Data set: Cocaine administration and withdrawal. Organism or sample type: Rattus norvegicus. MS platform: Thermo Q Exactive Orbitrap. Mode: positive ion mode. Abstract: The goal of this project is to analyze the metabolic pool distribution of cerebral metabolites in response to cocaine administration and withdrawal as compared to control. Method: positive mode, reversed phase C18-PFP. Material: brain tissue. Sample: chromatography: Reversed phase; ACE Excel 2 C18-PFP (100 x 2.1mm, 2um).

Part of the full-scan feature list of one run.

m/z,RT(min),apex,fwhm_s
760.2,2.88,1.3e5,3
500.6,2.88,1.3e5,2
645.5,2.88,9.1e4,5
456.8,2.88,9.0e4,3
628.0,2.88,7.7e4,2
405.4,2.88,5.7e4,3
802.4,2.88,5.2e4,2
627.5,2.88,4.8e4,2
603.5,2.88,4.3e4,3
661.8,2.88,4.0e4,4
693.3,2.88,3.9e4,3
677.7,2.88,3.3e4,9
529.3,2.89,1.2e5,3
545.7,2.89,7.9e4,2
608.3,2.89,7.2e4,3
695.9,2.89,6.3e4,4
598.3,2.89,5.6e4,2
531.4,2.89,5.1e4,2
601.7,2.89,4.9e4,10
564.6,2.89,4.7e4,2
667.7,2.90,1.1e5,3
792.5,2.90,7.9e4,2
591.8,2.90,5.0e4,2
628.6,2.90,4.0e4,3
722.7,2.90,3.9e4,2
797.7,2.90,3.7e4,5
726.3,2.90,3.6e4,10
652.8,2.90,3.2e4,4
681.7,2.90,3.2e4,5
468.7,2.90,1.4e5,2
810.4,2.90,1.3e5,4
822.7,2.90,1.2e5,4
695.3,2.90,9.4e4,5
665.8,2.90,8.7e4,3
983.7,2.90,4.9e4,9
494.2,2.90,4.5e4,5
796.4,2.90,4.3e4,3
947.7,2.90,4.1e4,4
534.4,2.90,4.1e4,4
829.1,2.90,4.1e4,11
804.0,2.90,3.9e4,6
832.8,2.90,3.6e4,5
785.6,2.90,3.5e4,4
625.1,2.91,1.2e5,4
617.3,2.91,9.2e4,4
768.9,2.91,9.1e4,5
831.4,2.91,8.0e4,8
864.6,2.91,6.6e4,4
688.3,2.91,4.8e4,4
593.9,2.91,3.6e4,4
486.7,2.91,1.4e5,2
821.2,2.91,1.2e5,5
820.3,2.91,1.1e5,3
851.6,2.91,7.1e4,4
858.8,2.91,6.6e4,4
938.6,2.91,5.8e4,4
954.3,2.91,5.7e4,3
935.5,2.91,5.3e4,3
936.3,2.91,5.2e4,6
566.0,2.91,5.1e4,5
387.7,2.91,4.9e4,2
944.3,2.91,4.7e4,4
842.4,2.91,4.6e4,3
854.3,2.91,3.9e4,5
493.7,2.91,3.8e4,3
699.6,2.91,3.8e4,5
768.6,2.92,1.5e5,2
820.8,2.92,1.4e5,3
198.1,2.92,1.1e5,4
891.7,2.92,1.0e5,3
490.7,2.92,9.5e4,1
893.9,2.92,7.6e4,4
927.4,2.92,7.3e4,3
824.1,2.92,7.0e4,4
974.1,2.92,6.2e4,7
277.2,2.92,3.6e4,2
454.0,2.92,3.5e4,5
934.6,2.92,3.5e4,5
389.7,2.92,3.3e4,2
856.2,2.93,1.5e5,3
440.8,2.93,1.3e5,2
439.9,2.93,1.1e5,2
807.2,2.93,8.7e4,5
903.4,2.93,6.8e4,2
832.5,2.93,5.6e4,4
662.7,2.93,4.9e4,4
686.1,2.93,4.8e4,2
587.7,2.93,4.8e4,4
962.3,2.93,4.7e4,4
826.2,2.93,4.2e4,3
840.5,2.93,4.2e4,5
895.8,2.93,3.8e4,3
996.0,2.93,3.8e4,3
886.4,2.93,3.8e4,6
977.8,2.93,3.7e4,5
389.2,2.93,3.2e4,2
779.0,2.93,3.2e4,4
901.0,2.93,1.6e5,3
567.5,2.93,1.6e5,2
727.2,2.93,1.5e5,2
657.1,2.93,1.2e5,2
687.3,2.93,8.7e4,4
716.2,2.93,6.5e4,3
658.5,2.93,6.3e4,2
882.7,2.93,6.1e4,4
584.8,2.93,5.7e4,2
828.2,2.93,5.6e4,3
661.4,2.93,5.6e4,4
888.5,2.93,5.4e4,7
772.5,2.93,5.3e4,2
698.8,2.93,5.3e4,3
839.2,2.93,4.0e4,6
330.1,2.93,3.9e4,7
861.9,2.93,3.9e4,7
757.1,2.93,3.6e4,2
647.5,2.94,8.7e4,4
831.0,2.94,8.0e4,4
142.2,2.94,7.8e4,2
690.2,2.94,7.5e4,2
749.7,2.94,6.9e4,4
785.1,2.94,5.8e4,2
862.8,2.94,5.6e4,5
835.5,2.94,5.1e4,6
524.4,2.94,5.1e4,2
678.1,2.94,5.0e4,5
670.3,2.94,4.9e4,6
907.8,2.94,4.7e4,7
849.7,2.94,4.2e4,4
588.9,2.94,4.1e4,4
930.6,2.94,3.9e4,8
614.0,2.95,7.0e4,1
706.9,2.95,6.8e4,6
648.2,2.95,6.6e4,7
775.3,2.95,6.1e4,3
719.5,2.95,4.8e4,4
647.1,2.95,4.7e4,5
933.7,2.95,4.6e4,6
307.3,2.95,4.3e4,2
415.2,2.95,4.1e4,2
712.7,2.95,4.1e4,6
210.1,2.95,4.0e4,12
556.9,2.95,3.9e4,5
709.7,2.95,3.8e4,2
791.6,2.95,3.7e4,8
955.8,2.95,3.4e4,6
869.9,2.95,3.3e4,7
704.5,2.95,1.2e5,4
918.4,2.95,1.2e5,3
703.9,2.95,9.8e4,4
588.3,2.95,9.5e4,3
917.5,2.95,8.6e4,1
603.1,2.95,8.1e4,4
633.9,2.95,6.6e4,9
542.9,2.95,5.9e4,3
735.4,2.95,5.6e4,4
936.7,2.95,5.5e4,4
631.5,2.95,5.1e4,3
904.2,2.95,5.1e4,4
805.8,2.95,4.8e4,10
715.6,2.95,4.5e4,3
874.8,2.95,4.4e4,7
693.8,2.95,3.9e4,4
867.1,2.95,3.6e4,7
730.2,2.95,3.5e4,4
741.8,2.95,3.2e4,3
876.8,2.96,1.2e5,4
648.8,2.96,9.4e4,4
615.0,2.96,9.2e4,10
814.2,2.96,8.7e4,4
806.2,2.96,8.1e4,3
341.4,2.96,7.1e4,3
884.9,2.96,6.4e4,4
891.2,2.96,6.0e4,3
844.3,2.96,5.7e4,2
667.5,2.96,5.3e4,4
783.2,2.96,4.8e4,4
937.4,2.96,4.2e4,4
898.5,2.96,4.1e4,10
760.3,2.96,3.6e4,4
747.1,2.96,3.5e4,6
759.2,2.96,3.5e4,3
641.4,2.97,7.5e4,4
664.1,2.97,6.6e4,5
830.4,2.97,6.3e4,2
490.5,2.97,5.4e4,2
666.5,2.97,4.7e4,3
719.1,2.97,4.6e4,3
758.2,2.97,4.3e4,5
853.4,2.97,4.0e4,8
716.0,2.97,3.9e4,5
579.7,2.97,3.6e4,2
949.3,2.97,3.3e4,6
929.5,2.97,3.3e4,4
651.3,2.97,1.1e5,4
652.2,2.97,1.1e5,3
640.2,2.97,9.8e4,2
653.9,2.97,9.2e4,2
806.5,2.97,8.9e4,4
630.5,2.97,8.2e4,3
664.5,2.97,7.7e4,4
658.0,2.97,6.0e4,4
604.9,2.97,5.8e4,4
607.7,2.97,5.6e4,5
194.9,2.97,5.4e4,3
763.2,2.97,5.0e4,3
753.3,2.97,4.6e4,7
663.6,2.97,4.5e4,4
698.2,2.97,3.9e4,4
576.2,2.97,3.5e4,9
723.9,2.98,1.4e5,2
653.5,2.98,1.3e5,5
651.6,2.98,9.9e4,3
816.1,2.98,9.7e4,4
659.7,2.98,9.6e4,4
869.0,2.98,8.7e4,3
591.7,2.98,8.7e4,2
254.1,2.98,8.7e4,3
795.2,2.98,7.7e4,2
814.5,2.98,7.5e4,4
762.6,2.98,7.2e4,1
696.0,2.98,6.1e4,4
880.1,2.98,5.6e4,3
689.9,2.98,5.5e4,4
970.6,2.98,5.1e4,6
644.5,2.98,5.0e4,9
939.1,2.98,4.9e4,2
887.7,2.98,4.9e4,7
802.3,2.98,4.7e4,2
832.2,2.98,4.6e4,3
688.7,2.98,4.2e4,4
671.0,2.98,4.2e4,6
976.0,2.98,4.1e4,5
776.3,2.98,4.1e4,4
858.4,2.98,4.1e4,7
779.4,2.98,3.8e4,2
988.8,2.98,3.7e4,8
995.5,2.98,3.6e4,2
720.4,2.98,3.5e4,2
632.6,2.99,1.4e5,3
724.4,2.99,1.2e5,2
609.4,2.99,1.1e5,3
722.4,2.99,1.1e5,3
656.1,2.99,4.1e4,2
444.8,2.99,3.8e4,5
928.0,2.99,3.4e4,3
243.3,2.99,3.2e4,2
997.8,2.99,3.2e4,5
902.9,2.99,3.2e4,2
352.3,2.99,1.3e5,2
843.2,2.99,1.1e5,4
811.9,2.99,9.2e4,4
881.4,2.99,5.2e4,2
861.5,2.99,4.3e4,3
835.9,2.99,4.3e4,4
793.4,3.00,1.3e5,2
856.4,3.00,1.2e5,3
631.1,3.00,6.2e4,8
827.5,3.00,5.4e4,9
918.1,3.00,4.9e4,3
663.1,3.00,4.9e4,3
469.1,3.00,4.2e4,6
836.3,3.00,3.9e4,2
942.0,3.00,3.9e4,3
807.7,3.00,3.7e4,2
967.6,3.00,3.4e4,2
642.4,3.01,9.9e4,3
815.6,3.01,8.6e4,3
597.7,3.01,7.7e4,5
582.3,3.01,7.2e4,4
580.9,3.01,4.1e4,4
859.5,3.01,3.8e4,5
811.6,3.01,1.4e5,9
971.6,3.01,1.2e5,3
871.6,3.01,1.1e5,2
801.9,3.01,1.0e5,3
684.5,3.01,9.6e4,3
636.9,3.01,9.2e4,3
611.4,3.01,8.2e4,5
640.8,3.01,7.0e4,7
872.3,3.01,6.6e4,2
745.4,3.01,5.4e4,7
870.6,3.01,4.8e4,2
893.9,3.01,4.4e4,3
229.2,3.01,4.4e4,2
560.2,3.01,4.4e4,3
280.3,3.01,4.4e4,2
656.6,3.01,4.2e4,3
212.3,3.01,4.1e4,17
328.0,3.01,4.1e4,2
852.5,3.01,3.7e4,4
915.5,3.01,3.6e4,3
668.6,3.01,3.5e4,10
609.2,3.02,1.3e5,5
813.7,3.02,1.0e5,7
216.2,3.02,6.8e4,3
606.8,3.02,6.7e4,3
826.9,3.02,6.3e4,2
846.6,3.02,6.2e4,6
346.2,3.02,5.7e4,2
711.8,3.02,5.3e4,5
904.6,3.02,5.0e4,2
347.3,3.02,4.9e4,2
742.5,3.02,4.4e4,9
660.7,3.02,4.0e4,6
739.1,3.02,3.5e4,2
935.4,3.02,3.4e4,5
544.6,3.02,3.2e4,4
211.2,3.03,7.9e4,5
608.4,3.03,7.9e4,5
628.7,3.03,7.6e4,4
761.5,3.03,4.2e4,2
273.2,3.03,4.2e4,6
225.2,3.03,4.1e4,3
838.1,3.03,4.0e4,5
926.7,3.03,3.8e4,6
940.5,3.03,3.6e4,4
623.7,3.03,3.6e4,4
925.8,3.03,3.6e4,6
605.3,3.03,1.0e5,2
800.8,3.03,7.5e4,2
657.7,3.03,7.1e4,2
701.4,3.03,6.5e4,2
564.0,3.03,6.1e4,2
969.9,3.03,5.6e4,7
689.2,3.03,5.5e4,7
825.5,3.03,5.5e4,7
358.2,3.03,4.7e4,2
726.1,3.03,3.9e4,7
793.0,3.04,8.1e4,4
692.2,3.04,6.3e4,3
755.7,3.04,6.1e4,2
685.7,3.04,4.7e4,2
646.6,3.04,4.4e4,3
703.2,3.04,4.1e4,3
614.3,3.04,3.6e4,2
712.4,3.04,3.6e4,2
897.7,3.05,1.4e5,4
678.7,3.05,1.2e5,4
897.2,3.05,6.7e4,3
629.3,3.05,6.1e4,4
791.2,3.05,4.9e4,2
781.0,3.05,4.8e4,8
816.3,3.05,4.7e4,5
990.4,3.05,3.6e4,5
600.7,3.05,3.4e4,3
812.3,3.05,3.3e4,2
776.2,3.05,1.2e5,4
854.7,3.05,8.4e4,5
787.7,3.05,5.5e4,9
873.8,3.05,4.5e4,3
627.7,3.05,4.3e4,2
696.5,3.05,4.0e4,6
922.4,3.05,3.9e4,5
884.6,3.05,3.5e4,2
784.2,3.06,9.2e4,3
780.7,3.06,7.8e4,4
775.4,3.06,6.3e4,4
704.5,3.06,6.2e4,3
854.2,3.06,6.2e4,4
964.9,3.06,5.9e4,3
332.3,3.06,5.8e4,2
584.5,3.06,5.1e4,3
576.5,3.06,4.8e4,2
960.6,3.06,4.7e4,4
643.4,3.06,4.6e4,3
986.8,3.06,4.5e4,7
675.6,3.06,4.3e4,6
644.8,3.06,4.1e4,4
724.6,3.06,3.9e4,2
920.1,3.06,3.6e4,8
698.9,3.06,3.4e4,5
950.7,3.06,3.2e4,3
776.7,3.07,1.1e5,3
616.3,3.07,9.5e4,2
778.2,3.07,6.6e4,2
707.8,3.07,6.4e4,5
833.5,3.07,4.3e4,6
999.6,3.07,3.9e4,5
459.4,3.07,3.8e4,2
996.2,3.07,3.6e4,3
844.4,3.07,3.4e4,6
649.7,3.07,3.4e4,3
625.7,3.07,3.2e4,2
718.8,3.07,1.3e5,2
788.5,3.07,1.2e5,3
641.2,3.07,1.1e5,3
821.4,3.07,9.1e4,4
958.5,3.07,6.7e4,7
697.5,3.07,5.5e4,4
762.5,3.07,5.4e4,4
728.2,3.07,4.2e4,2
481.3,3.07,4.1e4,2
861.0,3.07,4.1e4,4
932.1,3.07,4.0e4,3
676.6,3.07,3.9e4,4
655.1,3.07,3.4e4,7
348.3,3.08,1.1e5,2
794.9,3.08,1.1e5,3
473.6,3.08,4.9e4,3
747.2,3.08,4.7e4,4
